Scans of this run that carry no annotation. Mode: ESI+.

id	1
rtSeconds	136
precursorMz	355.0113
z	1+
"Product m/z","Relative intensity"
"123.153","4"
"196.149","5"
"239.090","8"
"247.073","10"
"264.111","4"
"265.170","6"
"266.098","7"
"267.083","7"
"274.232","12"
"279.186","5"
"293.061","25"
"295.044","38"
"297.243","10"
"299.240","6"
"309.061","57"
"310.193","19"
"311.054","41"
"313.169","5"
"319.326","10"
"323.055","100"
"323.694","4"
"325.252","4"
"327.044","5"
"336.103","29"
"337.134","96"
"338.128","14"

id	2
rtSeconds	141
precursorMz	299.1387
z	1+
"Product m/z","Relative intensity"
"169.066","18"
"183.029","5"
"197.053","5"
"198.966","18"
"221.139","5"
"227.069","18"
"238.164","5"
"239.179","23"
"241.122","7"
"253.138","25"
"254.957","96"
"256.063","6"
"257.175","14"
"263.242","7"
"264.130","4"
"267.109","21"
"271.026","84"
"271.746","5"
"273.231","7"
"281.049","100"
"282.136","23"
"283.315","4"
"284.206","8"

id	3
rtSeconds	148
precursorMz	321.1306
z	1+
"Product m/z","Relative intensity"
"195.127","6"
"233.005","10"
"239.115","4"
"261.059","6"
"277.105","100"
"289.154","4"
"303.224","27"

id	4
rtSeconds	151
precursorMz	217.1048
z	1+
"Product m/z","Relative intensity"
"111.142","8"
"129.040","15"
"155.073","83"
"157.203","10"
"158.120","6"
"173.112","92"
"176.063","13"
"199.102","100"
"200.170","5"

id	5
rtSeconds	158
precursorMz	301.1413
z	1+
"Product m/z","Relative intensity"
"203.217","2"
"219.110","3"
"241.189","2"
"242.980","2"
"245.074","7"
"255.134","12"
"257.180","10"
"269.140","33"
"283.140","20"
"284.141","6"
"301.143","100"

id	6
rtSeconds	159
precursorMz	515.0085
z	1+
"Product m/z","Relative intensity"
"104.992","35"
"186.995","100"
"268.998","39"

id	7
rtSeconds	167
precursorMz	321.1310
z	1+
"Product m/z","Relative intensity"
"122.109","2"
"129.053","1"
"177.183","1"
"186.036","1"
"187.073","5"
"193.150","2"
"195.168","4"
"201.176","2"
"202.101","1"
"205.101","1"
"207.125","1"
"215.236","2"
"233.021","1"
"235.035","3"
"238.975","8"
"247.003","1"
"249.259","2"
"257.293","1"
"261.082","6"
"262.203","2"
"263.087","1"
"265.282","1"
"272.180","2"
"275.104","4"
"277.171","19"
"278.176","1"
"279.094","1"
"279.950","1"
"283.004","1"
"286.231","1"
"289.142","5"
"293.337","2"
"302.240","8"
"303.180","13"
"304.287","2"
"321.126","100"

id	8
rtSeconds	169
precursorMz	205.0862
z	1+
"Product m/z","Relative intensity"
"146.874","5"
"148.995","100"
"163.080","5"
"164.022","6"
"177.078","5"
"187.164","25"
"188.070","30"

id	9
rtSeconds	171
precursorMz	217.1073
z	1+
"Product m/z","Relative intensity"
"111.004","10"
"129.018","11"
"155.075","94"
"173.077","100"
"199.077","97"

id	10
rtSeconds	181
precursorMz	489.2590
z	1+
"Product m/z","Relative intensity"
"201.124","7"
"251.219","6"
"258.987","6"
"283.141","6"
"315.315","7"
"327.116","15"
"328.331","11"
"368.027","10"
"372.705","8"
"383.284","8"
"390.970","7"
"399.334","15"
"401.010","6"
"406.993","14"
"413.136","8"
"415.201","8"
"416.757","9"
"426.208","8"
"428.120","13"
"429.003","25"
"431.280","33"
"443.266","6"
"444.293","10"
"445.195","9"
"451.060","11"
"453.185","13"
"454.098","8"
"456.248","17"
"457.132","27"
"461.300","6"
"466.331","18"
"470.347","19"
"471.234","100"
"472.050","18"
"475.338","8"
"481.019","22"

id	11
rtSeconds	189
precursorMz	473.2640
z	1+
"Product m/z","Relative intensity"
"119.113","12"
"225.101","7"
"284.894","12"
"291.109","8"
"299.131","10"
"321.231","10"
"326.318","10"
"335.355","21"
"337.141","15"
"353.309","9"
"355.087","7"
"369.176","6"
"372.239","7"
"383.337","10"
"385.153","7"
"388.145","13"
"390.999","10"
"397.246","7"
"409.248","6"
"412.123","14"
"413.135","64"
"415.072","71"
"416.719","7"
"429.230","13"
"431.336","12"
"432.106","7"
"437.144","33"
"441.409","8"
"445.387","7"
"446.167","9"
"450.269","7"
"454.330","50"
"455.219","100"
"456.282","11"
"464.289","9"
"465.012","13"

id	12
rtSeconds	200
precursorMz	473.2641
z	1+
"Product m/z","Relative intensity"
"177.186","8"
"180.119","6"
"240.927","4"
"251.115","6"
"263.078","19"
"313.036","5"
"340.773","17"
"344.756","19"
"357.213","8"
"359.268","4"
"359.970","5"
"375.163","9"
"379.329","16"
"387.845","14"
"397.014","10"
"399.307","8"
"405.401","8"
"413.017","15"
"413.844","15"
"415.320","100"
"417.148","19"
"426.330","6"
"427.251","23"
"428.843","11"
"431.196","5"
"437.139","26"
"440.395","35"
"454.388","13"
"455.263","34"

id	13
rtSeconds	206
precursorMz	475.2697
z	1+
"Product m/z","Relative intensity"
"119.136","8"
"180.930","6"
"295.164","8"
"303.196","14"
"307.065","4"
"325.101","9"
"351.324","9"
"357.166","4"
"377.035","6"
"412.168","5"
"415.108","100"
"416.275","49"
"417.214","7"
"418.086","4"
"430.417","7"
"431.396","4"
"439.189","6"
"443.201","9"
"456.306","6"
"457.135","28"

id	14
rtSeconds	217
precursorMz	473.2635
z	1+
"Product m/z","Relative intensity"
"119.145","9"
"133.068","35"
"161.075","16"
"175.166","36"
"235.078","14"
"280.190","6"
"314.103","16"
"337.322","29"
"339.260","7"
"367.137","12"
"384.203","6"
"385.412","7"
"397.288","12"
"413.848","13"
"415.255","100"
"417.311","5"
"418.423","11"
"424.240","18"
"425.343","11"
"437.363","14"
"454.189","10"
"455.340","51"
"461.091","10"

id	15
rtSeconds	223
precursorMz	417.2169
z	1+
"Product m/z","Relative intensity"
"119.085","100"
"120.089","55"
"121.092","7"
"383.414","4"
"410.776","4"

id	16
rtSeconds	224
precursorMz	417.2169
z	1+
"Product m/z","Relative intensity"
"119.033","100"
"120.067","60"
"127.023","7"
"133.020","5"
"278.053","5"
"295.101","11"
"296.080","18"

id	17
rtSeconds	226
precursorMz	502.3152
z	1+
"Product m/z","Relative intensity"
"119.024","6"
"280.240","5"
"295.083","5"
"412.064","6"
"415.113","100"
"442.133","6"
"443.115","4"
"444.272","4"
"484.089","6"
"485.346","16"

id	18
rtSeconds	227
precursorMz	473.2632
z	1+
"Product m/z","Relative intensity"
"119.045","14"
"309.119","6"
"340.333","14"
"392.273","9"
"415.308","100"
"437.278","7"

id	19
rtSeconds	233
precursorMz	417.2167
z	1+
"Product m/z","Relative intensity"
"119.085","100"
"120.089","59"
"121.092","7"

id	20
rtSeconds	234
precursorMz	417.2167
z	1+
"Product m/z","Relative intensity"
"119.036","100"
"120.036","66"
"127.056","8"
"133.017","6"
"278.084","5"
"295.117","11"
"296.107","18"

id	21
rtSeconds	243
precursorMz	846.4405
"Product m/z","Relative intensity"
"260.233","34"
"263.317","14"
"415.350","46"
"431.245","25"
"432.281","25"
"437.383","34"
"438.228","6"
"453.385","8"
"507.339","15"
"536.169","9"
"547.107","17"
"549.616","19"
"558.057","10"
"573.501","7"
"643.037","4"
"679.185","19"
"694.502","14"
"711.456","78"
"712.496","7"
"717.426","16"
"727.115","10"
"752.184","23"
"761.612","45"
"763.916","8"
"783.394","30"
"786.507","7"
"788.421","10"
"800.717","63"
"802.020","15"
"809.081","7"
"810.275","100"
"811.733","13"
"814.252","9"
"827.690","40"
"828.436","29"

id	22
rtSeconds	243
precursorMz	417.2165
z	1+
"Product m/z","Relative intensity"
"119.124","100"
"120.074","64"
"127.014","7"
"133.053","5"
"278.130","5"
"295.179","10"
"296.134","17"

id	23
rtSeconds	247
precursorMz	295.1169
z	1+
"Product m/z","Relative intensity"
"97.042","19"
"127.046","15"
"133.036","100"
"145.035","13"
"151.058","25"
"229.092","5"
"277.102","89"

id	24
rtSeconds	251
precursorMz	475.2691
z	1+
"Product m/z","Relative intensity"
"119.132","8"
"302.983","6"
"341.187","9"
"357.140","12"
"359.201","7"
"398.370","6"
"415.359","80"
"416.320","100"
"417.331","8"
"443.447","7"
"457.423","6"
"458.286","9"

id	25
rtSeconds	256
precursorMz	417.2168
"Product m/z","Relative intensity"
"119.085","100"
"120.089","62"

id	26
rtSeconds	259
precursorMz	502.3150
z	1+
"Product m/z","Relative intensity"
"204.145","4"
"262.986","5"
"264.222","14"
"279.077","9"
"280.242","32"
"346.975","5"
"377.335","5"
"397.224","4"
"411.080","6"
"415.247","29"
"417.188","29"
"418.110","4"
"420.304","7"
"425.367","7"
"428.817","8"
"431.174","5"
"441.969","10"
"442.897","14"
"444.196","47"
"445.225","12"
"454.088","7"
"455.459","7"
"457.160","32"
"457.989","5"
"465.047","5"
"465.934","5"
"467.234","11"
"470.435","5"
"473.338","5"
"475.748","5"
"484.146","41"
"485.277","100"
"493.996","21"

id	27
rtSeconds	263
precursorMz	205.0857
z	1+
"Product m/z","Relative intensity"
"163.966","100"
"164.921","75"
"172.033","62"
"187.111","98"

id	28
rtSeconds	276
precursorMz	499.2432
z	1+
"Product m/z","Relative intensity"
"165.058","10"
"286.858","10"
"321.361","12"
"328.252","9"
"359.239","16"
"365.136","15"
"367.112","13"
"371.263","16"
"373.124","10"
"377.405","10"
"379.103","27"
"383.264","13"
"401.018","14"
"407.440","9"
"409.733","13"
"414.002","11"
"414.738","12"
"416.960","18"
"426.898","11"
"435.882","15"
"439.066","50"
"440.103","12"
"441.131","71"
"445.517","9"
"454.870","21"
"456.088","24"
"456.936","15"
"463.018","25"
"464.216","8"
"466.510","14"
"467.211","31"
"472.908","19"
"477.577","11"
"480.317","26"
"481.168","100"
"482.291","48"

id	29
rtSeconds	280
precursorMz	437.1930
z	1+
"Product m/z","Relative intensity"
"140.095","1"
"210.233","8"
"227.207","2"
"279.309","1"
"301.223","1"
"303.089","12"
"319.388","1"
"321.025","1"
"322.998","1"
"325.005","2"
"335.266","1"
"339.091","1"
"351.758","2"
"355.024","1"
"377.009","7"
"377.987","2"
"379.218","4"
"380.273","1"
"392.157","2"
"393.182","1"
"394.139","1"
"395.151","2"
"396.010","3"
"401.117","1"
"402.135","1"
"404.247","1"
"419.189","19"
"420.289","4"
"428.360","3"
"437.197","100"

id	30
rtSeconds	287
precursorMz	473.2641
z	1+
"Product m/z","Relative intensity"
"231.117","4"
"317.141","5"
"329.175","25"
"330.147","5"
"365.306","5"
"377.308","7"
"379.211","4"
"397.287","4"
"399.176","7"
"413.097","20"
"414.201","9"
"415.066","15"
"427.367","5"
"435.004","5"
"437.361","41"
"454.429","7"
"455.324","100"
"456.306","21"
"464.491","4"

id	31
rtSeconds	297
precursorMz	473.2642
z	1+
"Product m/z","Relative intensity"
"195.240","10"
"209.060","7"
"214.235","5"
"234.963","4"
"262.929","5"
"288.013","6"
"307.004","5"
"311.123","7"
"315.292","7"
"320.885","7"
"332.139","5"
"333.321","7"
"337.132","8"
"343.286","6"
"346.773","5"
"351.219","4"
"357.213","10"
"363.658","15"
"375.341","7"
"387.926","9"
"390.940","14"
"398.243","5"
"411.898","10"
"413.230","39"
"414.916","53"
"417.398","10"
"424.999","6"
"428.527","10"
"430.041","7"
"432.068","5"
"437.301","67"
"443.295","12"
"445.469","5"
"454.514","25"
"455.336","100"
"456.272","8"

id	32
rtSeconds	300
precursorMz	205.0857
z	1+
"Product m/z","Relative intensity"
"107.943","6"
"158.979","8"
"161.097","33"
"162.099","100"
"163.102","46"
"164.921","12"
"165.048","7"
"176.115","16"
"205.087","39"

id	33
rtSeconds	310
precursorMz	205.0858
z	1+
"Product m/z","Relative intensity"
"161.096","27"
"162.099","100"
"163.102","23"
"176.115","21"
"177.118","5"

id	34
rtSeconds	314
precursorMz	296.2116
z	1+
"Product m/z","Relative intensity"
"221.119","4"
"222.121","28"
"223.122","59"
"279.141","100"

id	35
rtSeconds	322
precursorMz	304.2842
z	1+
"Product m/z","Relative intensity"
"74.050","9"
"118.143","6"
"122.047","100"
"256.207","16"
"286.223","16"
"287.168","21"

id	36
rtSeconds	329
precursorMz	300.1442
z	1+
"Product m/z","Relative intensity"
"96.935","4"
"120.015","5"
"168.170","5"
"171.931","5"
"173.061","4"
"188.117","7"
"197.202","11"
"198.092","13"
"199.206","18"
"200.181","4"
"213.127","13"
"217.895","5"
"223.204","11"
"229.172","10"
"236.045","15"
"240.193","36"
"241.125","8"
"247.264","10"
"249.148","5"
"254.240","5"
"257.233","5"
"258.218","15"
"259.001","17"
"265.286","4"
"271.087","9"
"277.237","5"
"281.282","28"
"282.198","60"
"283.147","100"

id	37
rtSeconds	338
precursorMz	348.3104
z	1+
"Product m/z","Relative intensity"
"86.069","7"
"122.118","17"
"162.026","7"
"166.064","21"
"242.261","7"
"256.291","100"
"260.302","8"
"288.257","4"
"300.337","55"
"304.264","9"
"329.333","6"
"330.294","48"
"331.196","6"

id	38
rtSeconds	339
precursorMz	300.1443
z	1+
"Product m/z","Relative intensity"
"132.089","53"
"151.054","4"
"155.168","4"
"168.013","12"
"174.017","7"
"188.146","9"
"199.079","5"
"216.965","4"
"222.236","6"
"225.175","5"
"227.242","4"
"239.213","13"
"240.119","31"
"241.100","12"
"242.108","14"
"254.212","11"
"256.792","14"
"258.173","11"
"259.017","19"
"263.278","4"
"265.271","7"
"268.270","11"
"271.190","10"
"272.337","21"
"282.140","100"
"283.221","24"
"300.140","67"

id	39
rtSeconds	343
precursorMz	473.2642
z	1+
"Product m/z","Relative intensity"
"205.231","5"
"251.124","4"
"259.306","4"
"301.303","6"
"337.185","7"
"341.315","5"
"371.257","4"
"377.378","8"
"388.403","6"
"391.006","7"
"400.346","4"
"411.346","6"
"413.129","35"
"414.310","9"
"415.194","24"
"417.207","11"
"427.331","11"
"429.193","8"
"430.673","5"
"431.465","4"
"436.804","5"
"437.458","32"
"441.310","12"
"454.199","12"
"455.350","100"
"456.341","15"
"464.808","10"

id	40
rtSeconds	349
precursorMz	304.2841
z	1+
"Product m/z","Relative intensity"
"74.085","6"
"122.068","41"
"256.260","100"
"286.237","34"
"304.280","95"

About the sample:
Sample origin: Homo sapiens
This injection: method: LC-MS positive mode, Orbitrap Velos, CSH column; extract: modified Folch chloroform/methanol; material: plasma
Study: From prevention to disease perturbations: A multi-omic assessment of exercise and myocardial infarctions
